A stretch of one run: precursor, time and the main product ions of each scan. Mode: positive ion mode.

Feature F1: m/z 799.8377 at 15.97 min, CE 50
654.367=1000 / 792.424=759

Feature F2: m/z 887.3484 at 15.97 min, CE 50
443.255=1000 / 473.452=939 / 690.389=996

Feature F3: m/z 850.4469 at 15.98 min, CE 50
849.954=880 / 1054.596=760 / 4842.614=963 / 5375.973=1000

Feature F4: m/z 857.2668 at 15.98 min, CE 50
638.539=1000 / 789.982=942

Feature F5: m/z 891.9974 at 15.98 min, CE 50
492.208=621 / 654.358=1000 / 682.251=597 / 721.370=622 / 767.442=889

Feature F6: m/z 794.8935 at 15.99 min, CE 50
165.333=964 / 194.921=994 / 228.425=1000 / 379.656=840 / 652.280=807

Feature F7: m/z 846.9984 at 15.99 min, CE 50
447.789=818 / 559.290=758 / 610.315=1000 / 654.359=883 / 767.447=985 / 841.185=854

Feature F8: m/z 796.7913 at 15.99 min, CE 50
400.167=266 / 407.202=203 / 413.226=201 / 466.263=207 / 467.188=421 / 524.245=345 / 538.224=389 / 542.305=205 / 553.314=514 / 599.330=210 / 607.930=282 / 610.296=323 / 621.348=219 / 637.314=408 / 654.360=983 / 655.359=283 / 656.358=204 / 693.393=367 / 728.897=254 / 742.094=246 / 749.439=363 / 767.445=1000 / 768.438=247 / 788.429=253

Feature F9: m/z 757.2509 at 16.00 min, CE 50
458.240=233 / 467.186=412 / 491.279=238 / 535.815=243 / 553.311=347 / 611.321=258 / 637.331=350 / 654.359=1000 / 655.362=291 / 749.416=297 / 752.105=318 / 753.446=285

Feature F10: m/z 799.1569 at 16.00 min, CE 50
469.840=545 / 553.302=890 / 654.357=961 / 767.450=1000 / 796.055=757

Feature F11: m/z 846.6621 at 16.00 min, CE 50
402.792=1000 / 612.299=902

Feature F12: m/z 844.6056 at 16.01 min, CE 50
400.157=898 / 424.969=865 / 445.744=957 / 453.238=1000

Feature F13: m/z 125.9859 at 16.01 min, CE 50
52.050=550 / 102.128=500 / 108.044=1000

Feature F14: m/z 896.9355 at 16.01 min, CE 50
627.659=770 / 888.471=1000

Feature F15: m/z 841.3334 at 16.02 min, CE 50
405.227=161 / 445.209=182 / 466.277=173 / 467.187=277 / 484.286=179 / 524.248=256 / 538.224=180 / 546.264=186 / 553.310=365 / 554.297=184 / 593.333=177 / 621.345=182 / 637.335=281 / 654.357=827 / 655.360=328 / 656.367=255 / 708.351=181 / 749.446=243 / 750.424=226 / 767.440=1000 / 768.440=480 / 772.428=329 / 772.924=240 / 791.411=195 / 795.409=162 / 807.431=159 / 813.424=216 / 820.483=228 / 828.455=171

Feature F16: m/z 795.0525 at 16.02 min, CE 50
86.096=470 / 110.072=1000 / 210.151=503 / 588.176=493

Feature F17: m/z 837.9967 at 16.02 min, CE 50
110.072=1000 / 129.103=429 / 228.431=424 / 266.563=362 / 729.459=353

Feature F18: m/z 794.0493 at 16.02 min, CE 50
84.081=507 / 94.929=455 / 110.071=1000 / 120.081=473 / 667.828=454

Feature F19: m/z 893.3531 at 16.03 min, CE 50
506.775=548 / 621.351=490 / 637.343=666 / 654.351=902 / 767.441=1000

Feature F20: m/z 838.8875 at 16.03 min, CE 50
91.562=173 / 110.071=1000 / 120.081=353 / 129.102=271 / 303.579=199

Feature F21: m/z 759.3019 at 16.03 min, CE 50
654.353=1000 / 665.202=504

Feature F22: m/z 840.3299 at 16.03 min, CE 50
553.312=1000 / 767.435=879

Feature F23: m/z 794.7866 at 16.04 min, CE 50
84.081=1000 / 95.075=712 / 151.908=650 / 224.157=688 / 318.178=662

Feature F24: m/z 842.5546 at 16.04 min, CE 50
654.360=1000 / 765.402=503 / 767.449=703 / 826.714=763 / 840.729=650

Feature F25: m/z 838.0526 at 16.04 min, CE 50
110.071=1000 / 129.936=253 / 244.055=251 / 809.533=331

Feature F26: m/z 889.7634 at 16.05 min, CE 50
515.856=571 / 547.229=570 / 654.361=982 / 700.384=728 / 767.446=1000

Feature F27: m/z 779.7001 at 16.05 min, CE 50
3665.395=946 / 5003.936=1000

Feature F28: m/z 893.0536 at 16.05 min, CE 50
528.246=639 / 654.360=1000 / 655.359=737 / 767.436=790 / 778.429=643

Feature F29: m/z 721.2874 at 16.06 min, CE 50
509.882=1000

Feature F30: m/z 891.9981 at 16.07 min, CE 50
412.220=1000 / 654.365=930 / 768.440=978 / 774.943=750

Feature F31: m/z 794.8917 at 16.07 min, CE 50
86.097=998 / 110.071=1000 / 112.038=918 / 144.159=913 / 153.074=913 / 221.112=959 / 222.058=912 / 367.966=864

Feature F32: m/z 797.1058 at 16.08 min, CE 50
400.159=180 / 412.219=214 / 449.246=203 / 467.187=354 / 524.249=196 / 538.225=249 / 553.310=539 / 554.285=216 / 593.338=215 / 621.341=175 / 637.326=216 / 654.355=1000 / 655.360=419 / 656.362=204 / 693.383=243 / 693.894=193 / 729.403=194 / 749.446=313 / 750.433=229 / 767.437=897 / 768.453=295 / 772.427=376 / 773.934=222 / 795.392=169

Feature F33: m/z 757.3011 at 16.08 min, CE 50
467.187=633 / 553.310=841 / 637.330=657 / 654.352=1000 / 721.118=512

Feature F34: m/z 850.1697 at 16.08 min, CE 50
806.440=910 / 848.014=1000

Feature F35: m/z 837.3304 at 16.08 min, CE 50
94.271=203 / 103.621=218 / 110.072=1000 / 112.692=183 / 129.103=354 / 184.300=209 / 228.420=320

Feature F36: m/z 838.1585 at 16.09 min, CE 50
110.071=1000 / 224.038=421 / 497.177=407 / 497.986=437 / 553.463=377 / 657.475=463 / 718.200=475

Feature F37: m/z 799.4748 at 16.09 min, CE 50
427.252=592 / 654.353=973 / 729.392=705 / 767.445=1000

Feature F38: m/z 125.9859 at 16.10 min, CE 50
84.960=970 / 94.104=838 / 108.044=1000

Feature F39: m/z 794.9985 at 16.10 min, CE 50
1053.486=827 / 1829.413=862 / 4383.772=927 / 4664.967=1000

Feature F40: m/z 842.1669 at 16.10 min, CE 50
494.264=409 / 553.309=372 / 612.378=401 / 621.338=488 / 654.357=1000 / 767.442=923 / 814.438=471

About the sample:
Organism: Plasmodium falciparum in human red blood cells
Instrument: Thermo Orbitrap Exploris 240
Sample: strain: PfD7-GFP; treatment: vehicle (DMSO); health: infected; time: 8 h; material: red blood cells; chromatography: HILIC; Atlantis Premier BEH Z-HILIC (100 x 2.1mm, 1.7um)
Project: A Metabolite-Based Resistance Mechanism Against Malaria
